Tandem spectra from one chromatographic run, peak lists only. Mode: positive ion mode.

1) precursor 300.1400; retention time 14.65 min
283.270:100 282.280:39 254.261:17 240.199:14 210.157:11 168.067:10 265.314:9 167.095:8 241.004:8 270.035:8 183.170:7 106.097:7 226.104:7 227.008:7 127.018:6 212.031:6 153.069:5 202.072:5 143.910:5 189.064:4

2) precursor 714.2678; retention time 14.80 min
433.232:100 461.265:61 184.073:36 313.275:17 341.304:11 530.444:11 283.263:10 163.061:9 116.071:7 148.118:7 698.180:6 384.323:6 574.975:6 668.433:6 680.846:6 124.860:5 145.890:5 312.678:5 689.342:5 598.366:5 524.753:5 228.138:5

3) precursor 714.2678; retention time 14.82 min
433.174:100 461.308:66 696.522:54 629.177:54 593.194:47 354.989:44 519.061:30 607.137:28 654.335:21 697.470:18 695.536:15 184.026:12 371.225:10 283.184:9 402.274:9 636.345:9 572.290:9 534.675:8 655.660:8 592.388:8 503.088:8 415.226:7

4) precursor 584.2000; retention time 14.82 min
237.080:100 239.076:56 238.080:29 313.096:6 311.099:6 538.375:5

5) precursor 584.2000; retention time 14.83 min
534.985:100 236.992:22 239.039:14 238.034:9 373.128:5

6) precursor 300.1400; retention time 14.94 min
283.254:100 240.207:39 264.809:36 272.339:28 123.086:14 258.129:13 285.200:10 139.135:8 236.026:7 254.180:7 259.083:7 203.109:6 199.958:6 284.105:6 112.973:5 101.092:5 98.979:5 214.171:5 237.292:4

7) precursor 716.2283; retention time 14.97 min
355.070:100 237.079:62 341.018:44 359.029:32 281.051:24 285.010:24 429.089:18 299.062:16 223.064:14 149.045:13 266.999:11 225.043:9 371.101:6 221.084:4

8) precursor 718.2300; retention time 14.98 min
357.067:100 237.079:96 355.070:86 356.070:49 343.015:46 341.017:42 281.051:34 361.027:32 239.076:32 359.028:31 285.009:26 342.017:25 431.085:23 238.081:23 283.048:21 360.030:20 223.064:18 149.045:18 299.061:17 266.998:16 287.007:15 301.059:14

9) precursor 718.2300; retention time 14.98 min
431.063:100 669.107:90 683.079:69 447.140:44 429.074:43 430.081:40 373.083:21 668.210:21 446.088:20 355.035:17 445.078:16 357.051:16 371.089:15 653.086:14 372.054:12 356.025:10 666.951:6 521.151:6 297.012:5 283.129:4 281.068:4 223.036:4

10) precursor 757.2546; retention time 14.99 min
739.585:100 697.584:94 698.426:93 699.577:76 738.778:63 672.334:44 721.884:40 704.362:33 615.944:30 711.561:27 285.068:25 553.988:25 663.600:25 193.096:24 635.851:21 740.433:21 184.212:21 327.117:20 664.434:20 655.513:19 620.942:19 662.440:17

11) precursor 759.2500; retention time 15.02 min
741.515:100 700.388:88 599.607:49 325.218:44 432.200:34 675.184:31 740.548:29 561.286:27 645.335:27 636.039:26 699.399:26 701.424:25 562.108:24 391.211:21 353.285:20 711.468:19 674.535:18 644.685:18 589.339:17 195.054:17 429.118:16 183.879:16

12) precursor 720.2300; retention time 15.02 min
670.948:100 431.017:77 433.010:71 685.056:67 432.009:39 449.092:29 447.131:28 430.063:27 373.034:21 448.041:20 357.035:16 429.054:13 374.117:11 356.019:11 375.114:11 669.678:10 358.127:10 522.888:9 655.234:9 465.339:9 445.100:8 668.606:8

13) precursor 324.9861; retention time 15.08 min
307.216:100 305.949:31 265.040:23 283.046:16 289.201:14 293.244:13 267.148:12 296.250:12 120.986:11 279.232:10 109.052:9 125.080:8 123.093:7 281.122:7 195.031:6 297.224:6 183.031:6 151.089:5 185.085:5 112.133:4 165.129:4 169.065:4

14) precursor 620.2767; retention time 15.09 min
109.101:100 237.080:35 201.131:33 459.137:8 127.112:4

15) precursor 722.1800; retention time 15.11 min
722.185:100 538.460:1 184.073:1

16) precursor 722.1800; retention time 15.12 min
722.181:100 673.145:18 662.342:16 433.059:14 687.213:10 435.089:8 663.488:5 705.408:5 434.103:5 431.098:4 375.127:3 432.194:3 376.081:3 449.168:3 703.664:2 448.183:2 358.088:2 451.089:2 672.046:2 656.795:2 450.164:2 357.168:2

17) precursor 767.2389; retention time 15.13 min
749.490:100 709.455:43 750.425:42 748.622:31 708.404:21 707.360:18 184.002:18 428.215:17 459.266:16 706.490:13 642.515:12 682.154:12 341.089:10 429.125:9 626.498:9 731.424:9 758.975:9 335.163:9 681.139:9 579.452:7 702.453:7 254.102:7

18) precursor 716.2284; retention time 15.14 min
355.070:100 237.079:60 341.018:45 359.029:29 281.051:24 285.010:24 299.062:16 223.064:14 429.089:12 266.999:12 149.045:10 225.043:8 371.102:6 221.084:5

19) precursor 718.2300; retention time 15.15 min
431.052:100 668.928:86 683.052:64 429.028:47 447.074:43 430.082:43 357.054:23 373.046:23 371.075:18 445.163:17 446.128:17 354.966:14 653.162:14 356.101:10 343.009:10 372.152:9 521.186:9 667.523:7 341.047:5 223.091:4 281.088:4

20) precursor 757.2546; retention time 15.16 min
697.072:100 668.826:54 680.617:46 700.303:42 616.860:34 697.775:32 367.233:31 309.168:31 738.613:29 177.015:29 739.770:29 457.262:25 425.252:23 695.886:21 476.023:20 386.984:19 609.502:19 462.265:18 293.160:17 439.429:16 585.256:16 343.139:16

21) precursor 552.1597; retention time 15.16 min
281.051:100 299.061:77 415.037:54 149.045:31 440.207:29 503.108:17 439.203:14 341.018:12 359.029:10 221.084:8 237.079:8 147.065:8 344.976:8 326.966:7 163.060:6 384.142:5

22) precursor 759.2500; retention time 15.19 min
741.676:100 183.983:72 281.020:53 721.219:34 724.017:33 283.261:33 699.512:32 698.471:29 618.304:27 463.124:27 701.551:22 617.630:21 587.872:19 269.209:19 697.752:19 427.035:18 717.147:17 714.049:17 521.447:17 489.926:16 674.142:16 723.053:15

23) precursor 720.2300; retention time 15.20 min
431.068:100 671.215:95 433.047:65 685.124:65 432.073:55 447.000:44 654.846:42 670.335:42 449.101:38 430.154:33 429.046:25 357.027:23 684.440:20 374.946:20 448.061:20 373.092:17 465.141:15 703.869:14 356.174:14 359.055:13 683.160:13 702.500:12

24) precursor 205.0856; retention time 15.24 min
205.086:100 104.071:7

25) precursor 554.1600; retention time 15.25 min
417.034:100 283.048:93 281.051:89 301.059:72 299.062:63 149.045:52 282.052:40 505.106:38 300.062:32 343.015:18 415.037:17 416.037:17 151.041:16 221.084:13 361.026:13 147.066:13 346.973:9 341.016:8 328.964:8 359.029:6 223.079:6 167.055:5

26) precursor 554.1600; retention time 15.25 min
505.030:100 537.026:88 521.051:10

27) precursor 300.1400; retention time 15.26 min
283.296:100 282.267:98 168.054:29 245.096:26 237.136:20 236.102:14 254.269:13 115.143:10 258.298:8 265.148:7 240.139:6 226.195:6 272.298:6 93.049:5 269.106:5 167.086:5 280.280:4 221.199:4

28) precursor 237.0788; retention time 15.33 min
219.155:100 103.996:78 179.077:21 177.164:14 105.034:11 195.060:10 217.974:9 191.111:9 159.097:8 123.034:7 201.180:6 172.013:6 181.057:5 139.080:5 137.170:5 171.023:4 189.088:4 148.968:4 134.977:4

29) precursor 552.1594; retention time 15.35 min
281.051:100 299.062:73 415.037:55 149.045:28 503.107:16 341.018:13 221.084:12 359.029:11 147.066:9 344.977:7 326.965:6 163.060:4

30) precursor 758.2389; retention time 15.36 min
297.046:100 355.070:61 149.045:48 184.073:44 460.952:41 415.038:34 281.051:31 475.004:30 221.085:30 341.018:29 359.028:26 299.062:23 344.976:17 371.067:15 285.010:15 147.066:14 223.064:13 266.998:11 400.985:11 337.078:10 326.963:10 225.043:9

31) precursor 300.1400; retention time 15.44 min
283.186:100 240.072:36 282.266:34 166.913:25 254.096:16 251.212:16 156.086:13 258.226:12 165.107:11 199.152:11 91.044:10 96.947:6 131.089:5 160.030:4 270.214:4 265.022:4

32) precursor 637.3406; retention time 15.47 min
431.119:100 375.084:44 367.181:13 311.103:5 337.180:5 385.168:4 353.148:4

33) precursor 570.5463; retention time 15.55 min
272.201:100 225.107:44 254.187:16 328.234:12 496.400:12 134.993:11 271.216:9 514.211:8 553.322:8 478.256:5 552.330:5 149.015:5 123.093:5 137.017:5 172.141:4

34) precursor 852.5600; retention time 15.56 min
282.974:100 570.479:43 592.481:43 610.424:10 817.104:8

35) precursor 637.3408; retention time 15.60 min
431.145:100 375.096:39 367.205:10 353.139:9 311.196:4 337.164:4 385.278:4 297.074:4

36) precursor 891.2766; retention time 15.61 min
631.491:100 609.455:71 592.126:59 545.098:52 816.400:52 302.898:48 666.254:27 625.511:26 873.668:25 546.086:19 282.932:16 728.626:15 855.662:15 831.469:15 830.462:13 601.233:12 425.343:12 303.876:12 619.211:12 574.276:11 817.496:11 729.522:11

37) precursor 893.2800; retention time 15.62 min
607.373:100 632.466:96 633.503:27 599.296:25 875.851:21 650.565:21 874.690:17 655.329:16 610.471:12 565.435:10 705.023:9 622.198:9 837.488:8 857.012:8 573.424:8 441.298:8 647.382:8 808.484:6 603.243:6 801.470:6 648.425:6 547.451:5

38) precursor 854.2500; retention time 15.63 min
283.019:100 284.023:20 571.550:18 572.555:9 184.073:9 285.024:6

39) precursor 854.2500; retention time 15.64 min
282.985:100 571.549:37 593.559:29 819.231:26 284.060:24 357.104:9 818.401:9 594.655:8 611.462:8 592.629:6 572.596:6 570.694:5 505.277:5 285.030:4 355.111:4 373.140:4

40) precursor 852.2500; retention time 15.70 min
282.994:100 817.126:60 570.519:39 592.611:38 355.089:28 610.529:17 357.043:16 356.214:14 816.198:13 445.108:12 371.118:11 281.017:9 447.167:7 431.117:7 373.077:6 429.155:6 505.021:5 503.164:5 578.088:4

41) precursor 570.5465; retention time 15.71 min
272.260:100 478.329:84 514.218:60 225.169:43 254.247:21 552.451:14 553.398:14 328.267:13 513.290:13 496.508:13 135.043:11 271.296:11 137.046:7 458.268:7 412.314:7 158.140:6 515.226:6 149.026:5 371.266:5 207.183:5 483.514:5 460.468:4

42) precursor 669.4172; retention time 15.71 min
225.043:100 356.071:48 226.043:43 299.061:29 499.246:26 207.032:24 264.094:23 555.308:22 168.903:20 532.203:20 282.050:19 392.798:18 327.142:18 141.845:18 300.059:17 439.088:17 251.775:16 553.514:16 149.875:16 326.123:16 107.979:15 100.959:15

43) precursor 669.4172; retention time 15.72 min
634.192:100 372.150:21 355.186:19 633.325:17 337.210:17 355.987:13 371.118:12 281.161:12 611.297:11 206.984:10 263.039:9 651.661:8 338.127:8 264.057:7 446.053:7 225.198:6 207.960:5 412.218:5 430.126:5

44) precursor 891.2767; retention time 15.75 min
270.828:100 631.427:90 831.526:78 872.849:77 873.568:69 806.617:67 545.101:66 609.463:64 805.706:50 816.589:49 849.378:45 707.542:44 573.500:42 570.411:39 303.008:39 592.100:35 625.421:34 593.293:34 830.713:34 851.035:32 589.609:30 729.704:30

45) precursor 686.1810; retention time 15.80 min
355.070:100 223.064:55 281.051:48 299.062:34 285.010:21 225.043:19 341.018:17 429.088:15 359.028:13 266.999:11 207.032:6 297.082:5

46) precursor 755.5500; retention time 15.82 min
184.073:100 570.547:54 185.077:12

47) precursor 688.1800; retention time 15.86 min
357.068:100 355.070:84 223.064:70 356.071:46 281.051:44 299.061:39 283.048:30 225.055:26 184.074:25 301.059:23 431.087:20 224.064:19 285.010:19 282.051:18 300.062:17 361.026:13 343.016:12 287.007:12 266.999:11 429.089:11 341.017:11 430.089:9

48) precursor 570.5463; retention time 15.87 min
272.218:100 225.112:41 254.201:20 328.276:14 496.442:12 135.007:9 148.953:6 553.407:6 271.247:6 207.125:5 137.096:5 120.986:4 123.023:4 478.220:4

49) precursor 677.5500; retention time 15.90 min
184.073:100 185.077:30 186.078:13

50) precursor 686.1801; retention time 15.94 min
355.070:100 223.064:56 281.051:54 299.062:38 225.043:19 429.088:18 285.010:16 341.018:13 359.029:9 266.999:7 207.032:7 297.082:6 371.102:5

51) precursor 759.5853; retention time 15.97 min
701.483:100 700.494:90 741.652:80 699.612:68 281.047:37 504.142:32 184.129:28 574.646:27 430.066:25 570.108:23 697.589:21 742.505:20 283.146:17 455.207:17 683.576:16 730.556:16 729.740:15 505.037:15 619.120:14 503.166:13 640.451:12 723.773:12

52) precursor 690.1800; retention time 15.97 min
357.067:100 283.048:53 225.060:51 223.064:49 358.068:41 359.065:40 356.070:39 301.059:35 281.051:33 355.070:29 224.065:29 282.052:27 227.040:19 287.007:19 299.061:19 300.062:18 284.048:15 431.087:14 184.074:13 343.016:12 433.086:12 302.058:10

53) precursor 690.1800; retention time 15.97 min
357.057:100 373.073:75 359.108:48 375.056:37 358.046:35 374.137:34 356.042:30 372.094:27 355.064:23 371.060:22 672.661:8 433.129:6 431.204:6 673.288:6 449.164:5 432.205:5

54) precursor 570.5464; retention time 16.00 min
272.316:100 225.192:52 570.542:49 496.533:17 135.044:12 149.016:7 123.037:6 207.194:6 137.070:5 121.072:5 514.514:5 153.051:4

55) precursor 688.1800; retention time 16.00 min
357.067:100 355.070:90 223.064:82 281.051:65 299.061:44 356.070:42 283.048:40 225.057:34 301.059:31 431.086:26 224.064:25 282.052:24 285.010:19 300.063:15 343.015:13 184.074:12 287.006:11 361.026:11 341.018:11 429.086:9 226.043:9 266.999:9

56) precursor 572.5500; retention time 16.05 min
272.290:100 273.312:98 225.206:43 226.216:38 255.279:23 254.301:21 497.501:20 329.303:20 135.067:13 328.308:12 274.299:11 123.032:9 136.060:9 137.064:8 149.075:7 151.054:6 121.098:5 150.035:5 158.156:5 163.116:5 207.211:5 498.478:4

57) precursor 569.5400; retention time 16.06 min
272.220:100 225.118:44 254.227:22 328.280:13 496.438:12 135.003:10 123.024:6 149.059:5 137.032:5

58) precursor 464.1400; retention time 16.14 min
343.015:100 361.026:81 431.087:38 149.045:23 341.018:17 342.017:17 359.028:13 360.028:11 151.041:5 167.054:5 147.066:4

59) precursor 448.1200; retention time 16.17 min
344.015:100 362.026:75 343.016:39 361.026:32 149.045:28 342.018:25 360.027:16 151.041:13 150.043:7 327.984:6 147.066:6 432.087:6 226.043:5 150.050:5 167.056:5 325.991:4

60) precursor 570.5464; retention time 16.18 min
272.288:100 225.152:44 570.543:40 254.290:24 553.406:20 328.311:14 135.056:12 496.594:12 149.084:7 137.046:5 158.080:5 478.473:5 371.261:4 121.028:4 123.060:4

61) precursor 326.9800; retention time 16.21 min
326.984:100 310.963:1

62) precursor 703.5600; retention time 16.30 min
184.039:100 185.039:31 685.601:14 186.044:11 684.491:4

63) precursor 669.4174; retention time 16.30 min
611.315:100 544.501:14 651.548:10 545.476:9 409.063:7 609.695:6 271.091:5 634.300:5 633.365:5

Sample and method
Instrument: LTQ Velos ETD
Run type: pooled QC
Method: LC-MS/MS lipidomics positive mode
Dataset: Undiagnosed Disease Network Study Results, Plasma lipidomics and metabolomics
